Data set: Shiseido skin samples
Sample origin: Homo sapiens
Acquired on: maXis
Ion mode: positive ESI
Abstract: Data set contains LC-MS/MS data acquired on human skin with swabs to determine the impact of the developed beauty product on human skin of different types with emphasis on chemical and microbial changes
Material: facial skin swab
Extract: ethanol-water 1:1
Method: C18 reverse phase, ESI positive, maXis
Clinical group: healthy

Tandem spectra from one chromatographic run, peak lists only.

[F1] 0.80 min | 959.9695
peak_mz        INTENSITY (%)
=============================
731.715        4
734.202        7
742.177        6
749.311        5
779.647        4
833.664        3
896.122        4
943.992        3
949.034        3
959.965        100

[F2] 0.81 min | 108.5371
peak_mz        INTENSITY (%)
=============================
80.517         12
90.948         100
97.515         76
98.514         94
99.531         100
106.154        39

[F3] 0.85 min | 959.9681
peak_mz        INTENSITY (%)
=============================
480.476        8
580.958        9
658.774        4
677.978        3
695.744        8
814.674        6
845.675        8
897.608        4
957.989        5
959.960        100

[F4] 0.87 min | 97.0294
peak_mz        INTENSITY (%)
=============================
97.008         100
97.034         75

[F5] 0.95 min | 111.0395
peak_mz        INTENSITY (%)
=============================
88.024         100
97.020         46
99.013         49
100.028        55

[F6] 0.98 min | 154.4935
peak_mz        INTENSITY (%)
=============================
106.966        89
118.999        88
124.973        96
133.980        75
134.983        81
135.947        61
136.951        74
141.049        95
142.989        100
143.981        78

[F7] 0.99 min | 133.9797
peak_mz        INTENSITY (%)
=============================
115.992        30
116.243        19
133.980        100

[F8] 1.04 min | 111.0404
peak_mz        INTENSITY (%)
=============================
79.018         41
88.025         100
97.029         27
101.119        8

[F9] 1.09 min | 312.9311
peak_mz        INTENSITY (%)
=============================
97.996         26
258.897        71
277.898        25
286.903        32
293.921        26
294.921        49
296.926        24
302.909        24
311.254        27
312.927        100

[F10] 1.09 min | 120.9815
peak_mz        INTENSITY (%)
=============================
84.960         100
102.012        5
102.971        28
120.981        32

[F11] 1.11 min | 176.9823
peak_mz        INTENSITY (%)
=============================
97.969         24
99.042         26
116.976        25
133.979        24
140.965        38
141.956        28
149.027        26
158.000        62
158.968        40
176.979        100

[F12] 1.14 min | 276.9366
peak_mz        INTENSITY (%)
=============================
180.946        43
206.876        49
206.987        41
234.951        100
248.908        39
248.936        56
252.957        56
260.910        46
266.943        60
275.164        43

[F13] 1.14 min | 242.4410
peak_mz        INTENSITY (%)
=============================
167.928        53
190.006        100
193.038        29
194.913        62
203.946        57
213.921        50
222.928        68
224.879        12
230.930        66
239.928        71

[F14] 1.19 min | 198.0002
peak_mz        INTENSITY (%)
=============================
97.093         33
138.937        38
154.130        33
162.935        42
174.973        96
176.978        56
179.121        35
180.945        75
184.959        48
198.000        100

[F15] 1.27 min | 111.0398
peak_mz        INTENSITY (%)
=============================
79.020         8
88.021         100
89.020         4
92.019         44
92.950         26

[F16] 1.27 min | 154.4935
peak_mz        INTENSITY (%)
=============================
115.007        57
116.036        92
118.943        100
127.076        88
128.097        16
136.942        84
141.047        30

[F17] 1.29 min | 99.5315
peak_mz        INTENSITY (%)
=============================
79.015         6
88.024         100
97.029         67

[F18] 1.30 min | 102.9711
peak_mz        INTENSITY (%)
=============================
83.040         21
84.961         100
85.956         18
88.023         83
97.029         31
98.031         25
102.969        40

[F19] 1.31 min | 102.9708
peak_mz        INTENSITY (%)
=============================
84.959         100
84.978         18
84.992         16
85.962         17
88.010         20
88.024         36
98.047         18
100.032        15
102.970        8

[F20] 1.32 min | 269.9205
peak_mz        INTENSITY (%)
=============================
101.059        19
151.098        18
198.930        57
216.942        64
233.896        19
233.935        21
234.949        100
235.950        18
250.944        27
252.964        94

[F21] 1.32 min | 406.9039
peak_mz        INTENSITY (%)
=============================
196.916        28
319.848        34
329.911        30
335.764        28
362.849        38
368.869        39
370.886        30
386.918        30
388.898        100
406.905        56

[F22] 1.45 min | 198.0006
peak_mz        INTENSITY (%)
=============================
84.957         53
138.969        39
156.973        72
158.974        40
174.979        55
174.995        69
176.979        36
180.947        47
185.958        56
198.004        100

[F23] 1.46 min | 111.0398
peak_mz        INTENSITY (%)
=============================
87.005         77
88.022         100
92.989         22
97.032         44
100.032        55

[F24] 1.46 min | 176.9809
peak_mz        INTENSITY (%)
=============================
105.034        21
132.033        22
137.979        5
140.988        15
142.966        16
156.968        3
157.971        14
159.968        15
160.969        18
176.981        100

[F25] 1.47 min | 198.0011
peak_mz        INTENSITY (%)
=============================
131.000        48
138.959        25
146.060        11
173.985        35
174.988        100
178.974        45
194.901        33
198.000        75

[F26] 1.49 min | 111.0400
peak_mz        INTENSITY (%)
=============================
74.976         29
79.017         7
87.004         24
88.024         100
97.030         29
97.101         5
100.028        35

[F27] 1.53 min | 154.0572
peak_mz        INTENSITY (%)
=============================
88.929         13
118.947        11
119.036        18
123.995        21
125.003        25
132.044        14
133.977        6
142.984        12
143.992        12
154.056        100

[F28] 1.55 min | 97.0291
peak_mz        INTENSITY (%)
=============================
78.996         100

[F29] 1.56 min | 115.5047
peak_mz        INTENSITY (%)
=============================
97.063         41
97.499         66
101.025        49
106.499        100
115.504        97

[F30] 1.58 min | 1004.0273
peak_mz        INTENSITY (%)
=============================
86.912         10
114.088        12
678.764        10
696.686        11
787.640        9
938.274        7
943.993        100
944.078        15
944.976        21
974.620        8

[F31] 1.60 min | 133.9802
peak_mz        INTENSITY (%)
=============================
98.080         4
133.980        100

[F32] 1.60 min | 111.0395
peak_mz        INTENSITY (%)
=============================
87.008         13
88.025         69
91.026         58
97.028         100

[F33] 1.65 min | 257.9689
peak_mz        INTENSITY (%)
=============================
89.061         27
177.113        34
195.123        23
204.909        20
234.960        26
236.948        20
238.912        23
239.148        100
240.156        70
240.999        22

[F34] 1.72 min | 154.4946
peak_mz        INTENSITY (%)
=============================
106.904        14
119.003        52
119.037        92
124.979        65
131.977        65
133.977        100
141.050        73
145.014        73

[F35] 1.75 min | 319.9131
peak_mz        INTENSITY (%)
=============================
196.911        59
230.934        47
241.942        74
269.927        54
274.920        50
277.089        68
299.908        61
300.932        70
307.905        60
309.912        100

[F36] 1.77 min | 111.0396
peak_mz        INTENSITY (%)
=============================
74.976         35
79.017         33
87.007         43
88.023         100
99.013         33
99.985         13
100.009        29
100.034        92

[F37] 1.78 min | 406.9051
peak_mz        INTENSITY (%)
=============================
214.905        44
215.926        44
223.926        43
263.829        44
280.882        41
291.897        42
313.830        47
368.838        50
388.891        100
395.875        46

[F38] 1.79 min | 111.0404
peak_mz        INTENSITY (%)
=============================
78.989         33
79.016         36
87.006         39
88.021         78
91.995         25
92.957         24
99.016         36
100.031        100

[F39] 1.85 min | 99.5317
peak_mz        INTENSITY (%)
=============================
79.021         41
80.993         19
87.004         33
88.022         100

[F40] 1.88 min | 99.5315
peak_mz        INTENSITY (%)
=============================
79.017         52
88.023         100
88.054         5
91.027         39
97.028         74

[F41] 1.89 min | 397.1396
peak_mz        INTENSITY (%)
=============================
184.948        5
219.053        6
281.099        7
307.106        16
320.843        5
322.808        4
351.131        100
351.823        5
352.137        14
366.311        4

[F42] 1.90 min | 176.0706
peak_mz        INTENSITY (%)
=============================
100.991        6
123.038        6
136.078        7
140.961        7
141.057        9
154.056        14
157.998        6
158.971        7
159.971        7
176.070        100

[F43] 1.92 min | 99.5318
peak_mz        INTENSITY (%)
=============================
79.016         53
81.936         21
88.022         78
91.028         37
97.030         100

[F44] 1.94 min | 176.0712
peak_mz        INTENSITY (%)
=============================
132.042        11
138.962        3
140.959        9
145.050        3
151.979        3
154.061        7
156.977        4
156.993        5
158.982        4
176.070        100

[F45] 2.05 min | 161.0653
peak_mz        INTENSITY (%)
=============================
84.960         7
117.040        2
125.986        4
126.043        6
131.975        2
139.051        10
143.998        8
148.057        4
148.089        2
161.066        100

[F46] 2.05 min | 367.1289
peak_mz        INTENSITY (%)
=============================
189.044        5
233.069        11
251.082        7
277.096        10
321.122        100
322.127        17

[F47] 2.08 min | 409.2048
peak_mz        INTENSITY (%)
=============================
101.058        2
313.339        3
330.898        3
336.883        3
350.878        4
351.879        2
359.882        8
388.894        3
390.885        3
409.204        100

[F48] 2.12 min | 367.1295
peak_mz        INTENSITY (%)
=============================
189.044        6
207.055        6
233.069        8
251.081        11
277.096        18
321.123        100
322.129        11

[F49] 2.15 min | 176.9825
peak_mz        INTENSITY (%)
=============================
106.991        11
132.041        9
139.964        14
141.961        30
146.963        10
150.956        17
158.970        15
174.984        47
175.022        2
176.979        100

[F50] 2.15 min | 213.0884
peak_mz        INTENSITY (%)
=============================
84.959         18
154.059        13
160.054        26
163.030        10
163.966        16
167.065        15
191.082        15
193.942        9
203.064        20
213.090        100

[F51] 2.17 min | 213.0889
peak_mz        INTENSITY (%)
=============================
145.053        17
147.048        19
160.058        14
166.937        17
173.923        17
174.934        22
202.824        15
203.068        17
210.089        15
213.089        100

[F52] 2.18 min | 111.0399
peak_mz        INTENSITY (%)
=============================
74.974         34
79.019         48
87.006         71
88.023         100
97.029         99
98.064         6
99.015         40
100.031        6
107.092        10
111.042        31

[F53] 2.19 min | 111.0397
peak_mz        INTENSITY (%)
=============================
79.018         10
88.024         100
93.954         20
96.010         26
99.017         32
100.032        31

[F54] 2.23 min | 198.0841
peak_mz        INTENSITY (%)
=============================
119.037        5
132.041        4
139.051        6
141.046        4
145.050        6
154.058        11
174.986        9
176.069        11
176.975        5
198.083        100

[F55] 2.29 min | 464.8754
peak_mz        INTENSITY (%)
=============================
296.843        33
314.857        76
332.863        73
368.883        38
374.824        51
410.836        45
428.859        69
446.859        100
448.865        35
464.877        62

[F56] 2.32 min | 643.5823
peak_mz        INTENSITY (%)
=============================
152.058        6
157.088        6
183.077        100
184.080        13
343.861        6
500.815        6
535.131        7
536.774        6
624.078        6
634.283        7

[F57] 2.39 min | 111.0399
peak_mz        INTENSITY (%)
=============================
87.003         100
87.020         23
88.028         45
91.026         47
92.985         35
97.028         58
99.026         8
100.035        75

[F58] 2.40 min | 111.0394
peak_mz        INTENSITY (%)
=============================
88.023         94
91.029         54
97.025         58
99.016         100

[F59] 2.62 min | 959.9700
peak_mz        INTENSITY (%)
=============================
247.936        4
342.398        4
578.631        6
592.331        8
784.345        4
801.615        5
902.014        4
940.986        11
957.981        5
959.966        100

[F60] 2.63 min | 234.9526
peak_mz        INTENSITY (%)
=============================
195.903        8
198.900        8
198.934        28
199.066        10
200.945        16
209.031        8
211.090        9
213.969        11
231.933        10
234.952        100

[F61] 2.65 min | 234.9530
peak_mz        INTENSITY (%)
=============================
114.956        5
150.106        6
173.936        11
198.936        13
204.940        9
208.937        9
216.943        41
225.074        9
228.081        7
234.953        100

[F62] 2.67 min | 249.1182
peak_mz        INTENSITY (%)
=============================
161.065        4
174.069        1
183.077        2
189.045        2
205.092        5
207.053        2
227.105        17
233.070        5
242.122        1
249.117        100

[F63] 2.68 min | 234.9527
peak_mz        INTENSITY (%)
=============================
100.989        7
176.984        8
181.037        5
198.927        23
201.937        3
207.061        4
208.050        4
208.923        6
216.938        10
234.951        100

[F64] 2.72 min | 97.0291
peak_mz        INTENSITY (%)
=============================
78.984         100
97.032         67

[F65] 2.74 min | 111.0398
peak_mz        INTENSITY (%)
=============================
79.016         36
88.023         100
90.950         17
92.988         35
100.026        40

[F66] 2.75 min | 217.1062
peak_mz        INTENSITY (%)
=============================
111.087        7
152.948        4
161.070        5
184.149        4
188.082        4
197.999        4
203.936        6
214.912        4
215.128        6
217.106        100

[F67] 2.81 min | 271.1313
peak_mz        INTENSITY (%)
=============================
161.062        22
216.944        19
230.934        20
234.951        88
235.952        26
239.935        21
249.117        24
252.962        100
261.106        20
271.129        74

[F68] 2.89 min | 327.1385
peak_mz        INTENSITY (%)
=============================
233.068        20
251.081        33
252.877        15
261.056        15
277.096        28
290.893        32
304.133        100
306.093        14
308.899        16
321.133        14

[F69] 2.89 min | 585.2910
peak_mz        INTENSITY (%)
=============================
237.015        7
370.889        6
436.292        6
450.313        6
465.874        8
494.760        8
516.262        6
525.285        32
583.294        100
585.287        59

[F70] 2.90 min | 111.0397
peak_mz        INTENSITY (%)
=============================
81.767         8
88.024         46
90.509         17
90.525         100
98.511         37
99.532         98
100.031        16

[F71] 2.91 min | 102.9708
peak_mz        INTENSITY (%)
=============================
84.961         100
88.023         38
97.029         44
100.033        15
102.971        13

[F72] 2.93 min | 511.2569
peak_mz        INTENSITY (%)
=============================
329.879        14
329.968        13
370.882        13
434.818        14
492.845        14
498.491        43
499.502        18
507.501        100
508.000        35
511.260        91

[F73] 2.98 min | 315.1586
peak_mz        INTENSITY (%)
=============================
182.069        18
216.208        17
249.122        18
251.080        20
251.907        21
277.908        18
293.144        19
295.919        19
312.944        18
315.156        100

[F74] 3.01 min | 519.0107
peak_mz        INTENSITY (%)
=============================
231.107        14
327.819        9
395.481        15
425.174        10
475.135        9
483.460        10
498.490        26
507.499        100
507.991        17
516.526        14

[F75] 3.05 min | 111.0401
peak_mz        INTENSITY (%)
=============================
79.019         96
83.057         53
87.008         100
88.021         77
98.034         95
99.013         75
99.133         29
99.900         36
109.041        96

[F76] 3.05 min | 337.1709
peak_mz        INTENSITY (%)
=============================
133.086        10
251.081        12
281.889        9
282.894        12
285.115        8
293.872        11
294.912        10
311.880        8
324.877        8
337.171        100

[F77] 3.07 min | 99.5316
peak_mz        INTENSITY (%)
=============================
77.999         28
79.019         33
88.025         89
97.028         100

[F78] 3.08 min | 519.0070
peak_mz        INTENSITY (%)
=============================
312.960        23
368.867        20
380.857        22
451.496        23
498.492        51
507.496        100
507.657        35
508.003        30
516.508        28
517.318        34

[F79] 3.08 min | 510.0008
peak_mz        INTENSITY (%)
=============================
229.938        13
253.920        13
317.816        13
451.486        14
455.914        13
465.035        16
498.498        46
498.994        18
507.500        100
507.999        32

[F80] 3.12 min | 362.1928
peak_mz        INTENSITY (%)
=============================
188.106        5
253.839        8
265.074        5
332.138        9
333.120        6
338.894        6
359.181        7
359.679        5
360.190        7
362.190        100

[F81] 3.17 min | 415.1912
peak_mz        INTENSITY (%)
=============================
189.045        11
233.071        28
251.077        16
277.095        14
321.115        15
348.166        9
381.194        19
392.187        100
392.691        33
393.185        11

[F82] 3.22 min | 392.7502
peak_mz        INTENSITY (%)
=============================
89.060         80
133.085        100
144.078        12
166.092        17
177.112        56
188.104        19
210.114        22
221.138        27
283.175        19
309.191        13

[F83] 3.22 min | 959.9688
peak_mz        INTENSITY (%)
=============================
292.154        7
305.111        10
726.208        6
775.600        15
815.668        7
842.637        6
881.087        5
905.597        7
957.998        14
959.972        100

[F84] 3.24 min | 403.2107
peak_mz        INTENSITY (%)
=============================
89.059         30
133.086        21
151.077        9
155.104        11
177.114        21
307.865        10
313.877        11
381.195        15
395.237        12
403.208        100

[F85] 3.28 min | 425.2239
peak_mz        INTENSITY (%)
=============================
133.086        15
166.090        7
177.110        5
188.099        5
210.114        6
233.072        5
403.209        7
417.240        5
418.248        6
425.223        100

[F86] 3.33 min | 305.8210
peak_mz        INTENSITY (%)
=============================
133.122        47
209.112        38
240.176        56
242.179        49
251.145        100
259.163        42
277.170        50
287.000        38
288.973        40
297.976        48

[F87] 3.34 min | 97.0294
peak_mz        INTENSITY (%)
=============================
79.015         7
87.027         15
97.033         100

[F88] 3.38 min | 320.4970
peak_mz        INTENSITY (%)
=============================
89.060         33
174.073        40
189.045        56
207.054        46
224.925        37
232.943        40
233.076        42
262.134        100
273.067        45
281.897        43

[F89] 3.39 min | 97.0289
peak_mz        INTENSITY (%)
=============================
78.998         100
95.030         46

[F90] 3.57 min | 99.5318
peak_mz        INTENSITY (%)
=============================
79.017         100
80.993         98

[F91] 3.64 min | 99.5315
peak_mz        INTENSITY (%)
=============================
90.529         73
97.033         94
99.531         100

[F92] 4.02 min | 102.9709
peak_mz        INTENSITY (%)
=============================
79.015         23
84.961         100
88.023         55
91.007         16
102.973        11

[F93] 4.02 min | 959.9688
peak_mz        INTENSITY (%)
=============================
168.071        8
680.408        8
682.238        9
764.127        10
864.367        8
869.962        9
956.548        9
957.046        9
957.560        11
959.972        100

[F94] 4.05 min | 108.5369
peak_mz        INTENSITY (%)
=============================
79.018         27
86.007         46
87.004         81
88.022         70
89.964         43
96.015         40
97.031         41
99.850         11
100.032        100

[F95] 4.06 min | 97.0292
peak_mz        INTENSITY (%)
=============================
78.999         100

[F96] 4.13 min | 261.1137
peak_mz        INTENSITY (%)
=============================
151.039        23
203.108        35
209.893        25
221.166        36
221.924        100
229.909        47
230.925        40
243.130        19
248.945        35

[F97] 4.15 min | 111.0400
peak_mz        INTENSITY (%)
=============================
79.019         46
80.017         9
87.006         16
88.023         100
90.019         7
92.051         6
96.011         5
96.858         5
97.027         67
99.013         20

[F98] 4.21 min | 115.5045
peak_mz        INTENSITY (%)
=============================
112.986        27
115.506        100

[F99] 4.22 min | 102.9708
peak_mz        INTENSITY (%)
=============================
84.960         100
102.971        39

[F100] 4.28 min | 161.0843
peak_mz        INTENSITY (%)
=============================
90.944         8
97.969         18
107.101        8
108.950        6
113.961        12
125.988        49
142.955        9
143.996        100
152.079        18
156.034        14

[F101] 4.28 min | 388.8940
peak_mz        INTENSITY (%)
=============================
217.110        46
244.904        38
271.923        32
301.826        32
310.920        60
316.848        75
332.869        100
370.883        64
371.878        33
373.384        32

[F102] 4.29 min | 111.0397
peak_mz        INTENSITY (%)
=============================
76.938         23
79.017         100
87.003         37
88.024         91
89.098         5
91.027         24
97.032         47
98.953         5
99.013         22
100.874        9

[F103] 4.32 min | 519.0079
peak_mz        INTENSITY (%)
=============================
103.075        27
117.092        14
147.107        26
177.111        16
251.085        18
277.096        13
498.491        57
499.003        15
507.498        100
507.992        12

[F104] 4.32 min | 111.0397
peak_mz        INTENSITY (%)
=============================
79.517         14
89.507         25
90.525         18
90.543         18
97.028         31
99.513         17
99.532         100
108.539        19
109.040        14

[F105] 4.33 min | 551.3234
peak_mz        INTENSITY (%)
=============================
103.075        5
133.085        5
147.101        4
221.134        5
529.289        4
541.610        4
548.325        9
548.821        5
549.352        4
551.319        100

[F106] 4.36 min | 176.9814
peak_mz        INTENSITY (%)
=============================
115.016        14
148.842        16
157.960        11
158.024        5
158.972        33
158.996        16
159.970        10
166.948        15
173.966        16
176.982        100

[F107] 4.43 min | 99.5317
peak_mz        INTENSITY (%)
=============================
79.018         44
80.993         16
87.961         12
88.024         31
91.030         20
95.982         15
96.039         11
97.029         100

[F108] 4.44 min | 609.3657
peak_mz        INTENSITY (%)
=============================
89.061         5
221.139        6
350.888        5
366.823        5
419.415        6
577.303        4
606.357        6
606.846        6
607.407        6
609.364        100

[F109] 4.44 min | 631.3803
peak_mz        INTENSITY (%)
=============================
89.061         6
220.139        5
224.137        5
313.186        5
314.834        5
607.356        5
628.367        16
629.398        6
629.521        5
631.379        100

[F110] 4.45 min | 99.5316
peak_mz        INTENSITY (%)
=============================
79.016         32
82.039         14
87.002         7
88.024         45
97.028         100

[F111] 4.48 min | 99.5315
peak_mz        INTENSITY (%)
=============================
79.018         69
79.114         4
80.991         9
87.006         13
88.023         83
97.027         100
97.110         6

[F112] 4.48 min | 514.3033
peak_mz        INTENSITY (%)
=============================
103.076        10
117.093        5
133.087        4
147.101        5
177.113        5
441.421        3
511.298        8
511.792        4
512.312        4
514.304        100

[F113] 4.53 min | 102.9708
peak_mz        INTENSITY (%)
=============================
84.960         100
97.031         20
99.530         27
102.968        50

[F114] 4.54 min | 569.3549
peak_mz        INTENSITY (%)
=============================
103.075        100
117.091        32
133.086        19
147.103        21
177.116        20
195.108        20
274.907        21
502.821        21
508.587        17
567.337        18

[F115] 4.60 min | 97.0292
peak_mz        INTENSITY (%)
=============================
79.002         88
95.511         100

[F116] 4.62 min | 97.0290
peak_mz        INTENSITY (%)
=============================
97.009         100
97.513         21

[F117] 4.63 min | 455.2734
peak_mz        INTENSITY (%)
=============================
103.076        22
117.090        9
147.104        15
177.114        14
278.272        8
305.130        7
350.869        12
383.362        9
452.790        8
455.271        100

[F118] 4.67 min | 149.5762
peak_mz        INTENSITY (%)
=============================
99.034         62
132.004        100
136.019        54
138.023        66
147.027        61
